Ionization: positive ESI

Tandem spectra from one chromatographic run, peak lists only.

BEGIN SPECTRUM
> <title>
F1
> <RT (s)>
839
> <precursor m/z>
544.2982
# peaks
* 133.105 [23%]
* 140.069 [22%]
* 195.001 [29%]
* 218.893 [20%]
* 337.280 [47%]
* 377.267 [21%]
* 439.232 [33%]
* 457.234 [96%]
* 479.775 [19%]
* 544.296 [100%]
END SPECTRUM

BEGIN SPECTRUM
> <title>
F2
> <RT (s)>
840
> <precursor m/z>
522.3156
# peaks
* 88.040 [11%]
* 106.050 [13%]
* 155.010 [10%]
* 173.022 [7%]
* 263.238 [18%]
* 337.275 [100%]
* 338.278 [18%]
* 350.271 [10%]
* 417.239 [13%]
* 504.275 [13%]
END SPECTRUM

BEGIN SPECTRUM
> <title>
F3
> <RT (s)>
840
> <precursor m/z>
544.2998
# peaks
* 95.089 [32%]
* 120.966 [30%]
* 207.999 [58%]
* 337.272 [70%]
* 389.804 [24%]
* 439.224 [87%]
* 440.224 [54%]
* 457.217 [51%]
* 457.237 [100%]
* 482.811 [22%]
END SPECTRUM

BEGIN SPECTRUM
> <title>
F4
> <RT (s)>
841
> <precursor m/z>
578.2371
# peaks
* 140.069 [6%]
* 193.053 [8%]
* 228.943 [7%]
* 246.950 [8%]
* 471.160 [7%]
* 473.158 [100%]
* 474.162 [22%]
* 475.149 [23%]
* 475.249 [6%]
* 548.677 [6%]
END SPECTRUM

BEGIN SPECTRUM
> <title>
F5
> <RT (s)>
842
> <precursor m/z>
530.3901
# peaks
* 118.086 [7%]
* 121.077 [56%]
* 184.074 [9%]
* 187.089 [6%]
* 210.077 [6%]
* 232.104 [23%]
* 250.119 [100%]
* 250.158 [7%]
* 251.120 [20%]
* 338.195 [7%]
END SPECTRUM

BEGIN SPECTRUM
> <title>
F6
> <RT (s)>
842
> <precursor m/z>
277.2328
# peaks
* 107.086 [54%]
* 116.971 [64%]
* 149.024 [70%]
* 156.992 [38%]
* 159.117 [46%]
* 231.178 [41%]
* 233.901 [48%]
* 233.920 [39%]
* 251.907 [100%]
* 252.904 [79%]
END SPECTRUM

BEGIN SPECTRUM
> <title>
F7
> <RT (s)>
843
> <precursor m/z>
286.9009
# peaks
* 228.893 [67%]
* 233.898 [60%]
* 235.884 [51%]
* 240.871 [38%]
* 246.903 [40%]
* 251.908 [55%]
* 253.905 [100%]
* 261.893 [82%]
* 263.891 [63%]
* 285.334 [53%]
END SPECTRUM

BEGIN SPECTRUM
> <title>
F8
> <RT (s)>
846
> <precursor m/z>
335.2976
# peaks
* 89.062 [24%]
* 169.885 [21%]
* 206.887 [29%]
* 219.885 [29%]
* 268.906 [23%]
* 270.909 [28%]
* 286.885 [100%]
* 288.882 [73%]
* 289.884 [31%]
* 290.872 [56%]
END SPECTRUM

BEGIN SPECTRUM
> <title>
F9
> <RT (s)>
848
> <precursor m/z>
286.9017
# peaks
* 233.901 [100%]
* 234.900 [41%]
* 235.894 [63%]
* 238.880 [41%]
* 251.908 [72%]
* 253.908 [70%]
* 256.887 [50%]
* 261.895 [84%]
* 262.901 [39%]
* 263.888 [64%]
END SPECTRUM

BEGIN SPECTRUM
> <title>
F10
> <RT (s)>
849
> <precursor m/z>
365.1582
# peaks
* 150.968 [51%]
* 155.069 [51%]
* 249.896 [73%]
* 296.867 [67%]
* 304.825 [57%]
* 329.312 [56%]
* 331.839 [51%]
* 347.126 [59%]
* 348.827 [100%]
* 352.829 [75%]
END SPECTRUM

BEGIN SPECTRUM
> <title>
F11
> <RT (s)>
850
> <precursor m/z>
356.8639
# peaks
* 115.964 [100%]
* 121.066 [52%]
* 133.972 [69%]
* 163.077 [66%]
* 212.901 [37%]
* 227.127 [100%]
* 290.873 [52%]
* 292.875 [37%]
* 341.088 [47%]
* 355.279 [40%]
END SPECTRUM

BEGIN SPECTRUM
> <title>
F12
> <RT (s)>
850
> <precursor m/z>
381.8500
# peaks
* 140.078 [31%]
* 173.075 [34%]
* 214.942 [31%]
* 215.085 [30%]
* 219.063 [51%]
* 219.174 [100%]
* 238.902 [30%]
* 268.014 [33%]
* 331.828 [42%]
* 350.130 [37%]
END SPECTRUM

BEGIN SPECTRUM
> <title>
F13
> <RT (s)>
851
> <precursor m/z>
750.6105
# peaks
* 109.098 [88%]
* 250.894 [86%]
* 325.296 [83%]
* 406.748 [100%]
* 428.763 [79%]
* 492.388 [79%]
* 564.260 [88%]
* 661.317 [100%]
* 748.117 [88%]
* 748.238 [93%]
END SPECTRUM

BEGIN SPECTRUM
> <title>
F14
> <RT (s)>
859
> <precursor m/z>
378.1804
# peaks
* 129.018 [21%]
* 157.101 [28%]
* 185.080 [100%]
* 185.096 [18%]
* 186.086 [28%]
* 207.013 [18%]
* 226.879 [25%]
* 283.962 [31%]
* 283.971 [32%]
* 355.822 [24%]
END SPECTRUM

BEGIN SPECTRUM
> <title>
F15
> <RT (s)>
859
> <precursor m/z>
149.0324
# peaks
* 93.032 [12%]
* 111.041 [5%]
* 111.046 [5%]
* 116.970 [9%]
* 116.980 [3%]
* 121.029 [100%]
* 121.040 [38%]
* 121.053 [6%]
* 122.031 [5%]
* 122.039 [4%]
END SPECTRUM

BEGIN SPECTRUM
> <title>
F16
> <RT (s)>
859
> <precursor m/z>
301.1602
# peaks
* 113.058 [57%]
* 115.960 [33%]
* 118.971 [41%]
* 211.900 [39%]
* 235.896 [81%]
* 245.073 [100%]
* 251.911 [47%]
* 279.909 [52%]
* 283.063 [36%]
* 285.023 [49%]
END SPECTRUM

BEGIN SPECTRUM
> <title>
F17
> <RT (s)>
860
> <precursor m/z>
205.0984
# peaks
* 102.971 [5%]
* 121.029 [8%]
* 133.974 [11%]
* 135.970 [8%]
* 135.992 [5%]
* 148.960 [7%]
* 149.023 [100%]
* 149.044 [10%]
* 150.026 [21%]
* 153.986 [7%]
END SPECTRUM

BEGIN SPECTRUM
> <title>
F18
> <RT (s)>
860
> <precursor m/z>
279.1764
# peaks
* 121.029 [11%]
* 121.039 [4%]
* 149.024 [100%]
* 150.027 [11%]
* 167.034 [4%]
END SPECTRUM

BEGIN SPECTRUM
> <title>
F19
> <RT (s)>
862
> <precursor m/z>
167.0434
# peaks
* 83.930 [23%]
* 98.032 [12%]
* 107.045 [23%]
* 119.982 [19%]
* 121.037 [21%]
* 135.044 [18%]
* 136.070 [19%]
* 149.023 [100%]
* 149.038 [23%]
* 150.031 [21%]
END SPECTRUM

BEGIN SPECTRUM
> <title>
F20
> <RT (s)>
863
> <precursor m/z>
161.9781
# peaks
* 92.060 [18%]
* 105.955 [21%]
* 117.970 [38%]
* 118.071 [22%]
* 120.060 [19%]
* 135.971 [32%]
* 140.972 [22%]
* 148.961 [100%]
* 150.958 [70%]
* 152.989 [27%]
END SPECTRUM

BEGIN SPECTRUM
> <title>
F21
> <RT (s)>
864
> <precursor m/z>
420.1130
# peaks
* 184.074 [59%]
* 235.978 [36%]
* 310.058 [96%]
* 311.051 [100%]
* 322.047 [55%]
* 331.809 [34%]
* 341.827 [41%]
* 352.843 [35%]
* 353.837 [40%]
* 400.284 [36%]
END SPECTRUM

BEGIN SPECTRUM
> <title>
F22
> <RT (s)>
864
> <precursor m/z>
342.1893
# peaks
* 116.971 [12%]
* 133.089 [16%]
* 184.033 [10%]
* 228.902 [12%]
* 261.897 [32%]
* 279.909 [15%]
* 297.913 [12%]
* 298.235 [10%]
* 301.139 [100%]
* 305.145 [10%]
END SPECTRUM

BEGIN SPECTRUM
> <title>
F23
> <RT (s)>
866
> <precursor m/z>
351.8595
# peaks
* 103.075 [33%]
* 115.966 [54%]
* 217.889 [22%]
* 220.891 [37%]
* 227.207 [65%]
* 229.149 [20%]
* 255.192 [21%]
* 286.883 [100%]
* 288.878 [54%]
* 309.945 [31%]
END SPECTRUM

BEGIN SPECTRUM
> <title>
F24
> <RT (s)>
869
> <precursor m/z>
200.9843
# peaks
* 102.964 [21%]
* 115.961 [18%]
* 116.971 [21%]
* 119.945 [18%]
* 132.967 [72%]
* 133.974 [100%]
* 146.960 [16%]
* 148.949 [21%]
* 152.006 [16%]
* 161.969 [16%]
END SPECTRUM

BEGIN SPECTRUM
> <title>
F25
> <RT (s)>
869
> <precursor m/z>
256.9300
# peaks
* 76.932 [27%]
* 115.964 [27%]
* 117.963 [33%]
* 228.891 [56%]
* 233.900 [100%]
* 234.896 [26%]
* 235.890 [63%]
* 251.908 [66%]
* 252.907 [42%]
* 253.908 [62%]
END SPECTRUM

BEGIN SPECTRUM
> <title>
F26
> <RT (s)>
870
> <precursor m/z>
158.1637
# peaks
* 116.971 [32%]
* 133.974 [23%]
* 140.951 [8%]
* 143.034 [8%]
* 148.936 [4%]
* 148.961 [100%]
END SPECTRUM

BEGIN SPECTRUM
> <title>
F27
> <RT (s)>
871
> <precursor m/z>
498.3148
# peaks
* 98.984 [7%]
* 106.051 [7%]
* 155.010 [7%]
* 313.274 [100%]
* 314.279 [22%]
* 326.270 [10%]
* 327.269 [6%]
* 393.240 [32%]
* 394.241 [6%]
* 480.274 [10%]
END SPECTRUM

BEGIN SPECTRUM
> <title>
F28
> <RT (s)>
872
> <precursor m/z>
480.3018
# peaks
* 235.087 [18%]
* 237.902 [17%]
* 303.834 [18%]
* 310.283 [17%]
* 341.305 [100%]
* 341.328 [54%]
* 352.845 [30%]
* 421.267 [28%]
* 445.424 [20%]
* 464.318 [21%]
END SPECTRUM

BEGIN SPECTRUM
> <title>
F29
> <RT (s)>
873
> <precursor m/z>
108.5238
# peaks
* 93.060 [100%]
* 97.011 [58%]
* 97.854 [27%]
END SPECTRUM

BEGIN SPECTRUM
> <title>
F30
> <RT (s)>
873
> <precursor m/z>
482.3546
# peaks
* 140.069 [6%]
* 216.067 [8%]
* 310.319 [18%]
* 311.312 [7%]
* 341.303 [100%]
* 342.293 [7%]
* 342.308 [12%]
* 372.804 [7%]
* 433.820 [6%]
* 464.309 [29%]
END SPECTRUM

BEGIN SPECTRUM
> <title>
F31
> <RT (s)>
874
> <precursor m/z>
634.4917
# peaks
* 89.060 [100%]
* 93.070 [40%]
* 140.063 [32%]
* 147.082 [71%]
* 184.074 [48%]
* 205.883 [36%]
* 491.368 [33%]
* 491.381 [44%]
* 498.694 [40%]
* 617.424 [75%]
END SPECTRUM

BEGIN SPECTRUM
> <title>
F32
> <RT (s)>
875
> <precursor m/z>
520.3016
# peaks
* 184.071 [41%]
* 207.998 [38%]
* 258.975 [41%]
* 270.309 [36%]
* 301.140 [31%]
* 313.276 [38%]
* 313.291 [35%]
* 433.233 [100%]
* 451.742 [35%]
* 520.296 [48%]
END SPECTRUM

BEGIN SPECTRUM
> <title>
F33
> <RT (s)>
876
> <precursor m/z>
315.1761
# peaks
* 88.075 [79%]
* 115.960 [59%]
* 133.977 [96%]
* 171.185 [66%]
* 195.879 [61%]
* 251.906 [80%]
* 251.920 [80%]
* 251.929 [100%]
* 269.876 [95%]
* 274.928 [77%]
END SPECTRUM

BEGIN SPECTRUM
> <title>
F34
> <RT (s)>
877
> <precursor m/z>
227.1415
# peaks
* 114.959 [22%]
* 116.949 [29%]
* 116.973 [31%]
* 117.979 [32%]
* 118.968 [43%]
* 148.964 [85%]
* 161.970 [100%]
* 163.963 [36%]
* 171.083 [25%]
* 179.982 [39%]
END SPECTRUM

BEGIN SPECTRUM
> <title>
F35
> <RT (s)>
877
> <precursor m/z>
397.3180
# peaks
* 93.070 [27%]
* 115.967 [46%]
* 330.831 [26%]
* 333.820 [37%]
* 334.820 [22%]
* 351.834 [100%]
* 352.836 [46%]
* 353.835 [45%]
* 369.856 [25%]
* 397.322 [24%]
END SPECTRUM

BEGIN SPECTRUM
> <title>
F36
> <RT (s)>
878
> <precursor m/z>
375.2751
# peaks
* 115.075 [36%]
* 115.086 [67%]
* 165.062 [36%]
* 195.042 [38%]
* 211.896 [52%]
* 249.110 [44%]
* 261.040 [43%]
* 301.132 [40%]
* 315.155 [100%]
* 333.831 [45%]
END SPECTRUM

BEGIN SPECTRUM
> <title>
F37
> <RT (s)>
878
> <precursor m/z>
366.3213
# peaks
* 104.072 [64%]
* 161.132 [68%]
* 183.896 [80%]
* 266.063 [89%]
* 280.137 [66%]
* 286.919 [66%]
* 300.906 [73%]
* 320.904 [100%]
* 336.896 [93%]
* 343.910 [93%]
END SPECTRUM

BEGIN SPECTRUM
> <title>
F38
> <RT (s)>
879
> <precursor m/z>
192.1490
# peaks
* 77.034 [18%]
* 103.055 [24%]
* 105.069 [56%]
* 106.074 [16%]
* 107.048 [20%]
* 118.037 [23%]
* 133.065 [75%]
* 134.068 [36%]
* 135.044 [100%]
* 135.056 [18%]
END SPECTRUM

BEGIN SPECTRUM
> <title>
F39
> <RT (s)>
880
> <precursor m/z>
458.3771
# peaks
* 133.087 [27%]
* 140.070 [36%]
* 179.126 [41%]
* 287.819 [34%]
* 291.232 [40%]
* 315.161 [40%]
* 315.178 [74%]
* 355.083 [28%]
* 441.323 [100%]
* 441.340 [35%]
END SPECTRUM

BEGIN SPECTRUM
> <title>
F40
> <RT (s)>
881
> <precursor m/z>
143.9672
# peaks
* 80.939 [10%]
* 97.077 [11%]
* 115.966 [16%]
* 116.972 [11%]
* 121.032 [11%]
* 121.967 [100%]
* 125.970 [11%]
* 131.938 [10%]
* 131.959 [14%]
* 133.973 [14%]
END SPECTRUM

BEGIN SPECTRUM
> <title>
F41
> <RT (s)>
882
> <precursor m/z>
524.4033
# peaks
* 104.107 [39%]
* 125.000 [9%]
* 184.074 [100%]
* 270.316 [9%]
* 477.826 [11%]
* 495.839 [12%]
* 497.837 [7%]
* 522.586 [49%]
* 524.403 [19%]
* 524.410 [27%]
END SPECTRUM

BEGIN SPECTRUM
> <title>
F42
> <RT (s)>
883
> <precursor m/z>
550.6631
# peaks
* 140.063 [24%]
* 184.072 [68%]
* 185.077 [32%]
* 207.020 [23%]
* 219.896 [26%]
* 296.338 [24%]
* 298.346 [81%]
* 299.354 [100%]
* 302.142 [25%]
* 315.977 [24%]
END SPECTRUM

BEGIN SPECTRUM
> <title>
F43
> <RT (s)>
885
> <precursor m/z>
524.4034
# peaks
* 104.108 [22%]
* 125.000 [12%]
* 184.074 [100%]
* 203.883 [7%]
* 270.319 [8%]
* 320.817 [11%]
* 341.304 [9%]
* 506.369 [15%]
* 522.604 [73%]
* 522.635 [8%]
END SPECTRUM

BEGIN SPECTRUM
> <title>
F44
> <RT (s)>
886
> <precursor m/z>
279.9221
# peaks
* 121.031 [11%]
* 121.039 [4%]
* 149.023 [100%]
* 150.027 [8%]
* 171.038 [8%]
* 173.045 [6%]
* 183.032 [7%]
* 201.044 [5%]
* 219.056 [10%]
* 278.173 [3%]
END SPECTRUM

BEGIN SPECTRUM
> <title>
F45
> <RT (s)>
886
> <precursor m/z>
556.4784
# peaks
* 133.082 [8%]
* 140.065 [11%]
* 173.151 [6%]
* 221.156 [6%]
* 327.204 [11%]
* 371.230 [100%]
* 371.265 [13%]
* 372.231 [33%]
* 372.255 [8%]
* 539.413 [9%]
END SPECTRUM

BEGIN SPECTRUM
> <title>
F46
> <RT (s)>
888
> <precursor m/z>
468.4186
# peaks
* 89.060 [17%]
* 155.094 [8%]
* 177.112 [15%]
* 283.177 [100%]
* 283.196 [19%]
* 283.209 [16%]
* 391.303 [11%]
* 401.789 [9%]
* 466.538 [9%]
* 466.555 [9%]
END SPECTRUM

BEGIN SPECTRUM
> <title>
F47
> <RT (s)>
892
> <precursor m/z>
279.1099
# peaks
* 121.031 [12%]
* 133.969 [3%]
* 149.022 [100%]
* 150.027 [11%]
* 171.032 [5%]
* 172.202 [3%]
* 173.054 [4%]
* 201.043 [16%]
* 201.061 [3%]
* 219.057 [20%]
END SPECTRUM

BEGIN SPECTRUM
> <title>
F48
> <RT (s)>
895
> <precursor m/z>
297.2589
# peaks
* 106.087 [72%]
* 133.103 [66%]
* 143.102 [77%]
* 167.086 [70%]
* 169.160 [68%]
* 173.101 [66%]
* 184.110 [68%]
* 194.043 [74%]
* 251.909 [91%]
* 256.918 [100%]
END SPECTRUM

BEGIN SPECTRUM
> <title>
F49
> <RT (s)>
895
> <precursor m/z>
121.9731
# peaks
* 93.042 [100%]
* 100.012 [28%]
* 120.079 [91%]
END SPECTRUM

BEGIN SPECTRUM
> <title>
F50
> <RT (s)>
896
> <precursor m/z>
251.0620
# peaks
* 95.049 [17%]
* 99.053 [17%]
* 152.068 [100%]
* 152.087 [17%]
* 153.072 [92%]
* 175.015 [38%]
* 196.966 [21%]
* 215.024 [27%]
* 233.033 [90%]
* 241.984 [20%]
END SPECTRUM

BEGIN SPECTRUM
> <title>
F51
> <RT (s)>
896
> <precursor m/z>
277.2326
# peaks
* 111.050 [7%]
* 121.028 [18%]
* 149.024 [100%]
* 149.042 [17%]
* 151.116 [6%]
* 179.143 [7%]
* 183.040 [6%]
* 201.045 [18%]
* 202.049 [7%]
* 219.056 [18%]
END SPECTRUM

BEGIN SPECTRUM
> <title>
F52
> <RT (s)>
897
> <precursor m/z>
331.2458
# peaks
* 104.946 [23%]
* 176.939 [26%]
* 201.087 [27%]
* 229.140 [22%]
* 257.115 [23%]
* 264.953 [25%]
* 283.878 [22%]
* 283.902 [32%]
* 329.165 [49%]
* 331.250 [100%]
END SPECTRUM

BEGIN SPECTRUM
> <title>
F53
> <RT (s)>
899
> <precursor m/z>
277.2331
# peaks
* 81.069 [5%]
* 93.069 [13%]
* 95.003 [6%]
* 95.050 [8%]
* 149.024 [100%]
* 151.112 [14%]
* 201.049 [16%]
* 219.059 [31%]
* 232.216 [7%]
* 259.206 [6%]
END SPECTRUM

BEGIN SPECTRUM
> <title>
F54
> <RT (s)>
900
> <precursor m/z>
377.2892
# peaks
* 111.078 [14%]
* 134.976 [15%]
* 195.122 [47%]
* 251.045 [17%]
* 251.056 [12%]
* 297.250 [14%]
* 341.071 [28%]
* 375.243 [23%]
* 375.263 [25%]
* 377.284 [100%]
END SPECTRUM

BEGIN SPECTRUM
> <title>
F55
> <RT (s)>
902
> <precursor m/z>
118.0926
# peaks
* 86.096 [14%]
* 86.106 [16%]
* 112.979 [4%]
* 115.071 [13%]
* 118.089 [100%]
END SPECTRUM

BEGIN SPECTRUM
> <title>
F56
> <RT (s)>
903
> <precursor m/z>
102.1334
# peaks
* 75.565 [52%]
* 93.958 [100%]
END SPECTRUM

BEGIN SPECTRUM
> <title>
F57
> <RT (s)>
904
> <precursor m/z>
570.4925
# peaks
* 89.059 [13%]
* 133.085 [21%]
* 177.112 [12%]
* 282.275 [10%]
* 327.200 [7%]
* 371.229 [100%]
* 372.231 [15%]
* 553.430 [32%]
* 554.515 [24%]
* 570.495 [9%]
END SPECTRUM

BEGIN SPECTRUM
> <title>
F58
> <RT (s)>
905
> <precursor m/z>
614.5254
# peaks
* 89.062 [45%]
* 133.087 [35%]
* 133.096 [21%]
* 177.107 [24%]
* 239.095 [20%]
* 355.072 [29%]
* 357.070 [24%]
* 415.252 [100%]
* 416.257 [50%]
* 597.446 [39%]
END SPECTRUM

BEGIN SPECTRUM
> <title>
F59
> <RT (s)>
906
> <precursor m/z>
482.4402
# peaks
* 89.062 [6%]
* 133.086 [12%]
* 151.100 [4%]
* 177.112 [15%]
* 195.121 [7%]
* 283.175 [100%]
* 283.209 [5%]
* 284.175 [15%]
* 285.184 [4%]
* 465.379 [19%]
END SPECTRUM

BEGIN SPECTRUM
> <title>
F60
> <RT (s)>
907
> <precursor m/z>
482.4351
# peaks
* 89.059 [7%]
* 133.086 [17%]
* 177.114 [17%]
* 239.149 [3%]
* 283.176 [100%]
* 284.180 [17%]
* 465.354 [5%]
* 465.375 [9%]
* 465.391 [6%]
* 465.396 [5%]
END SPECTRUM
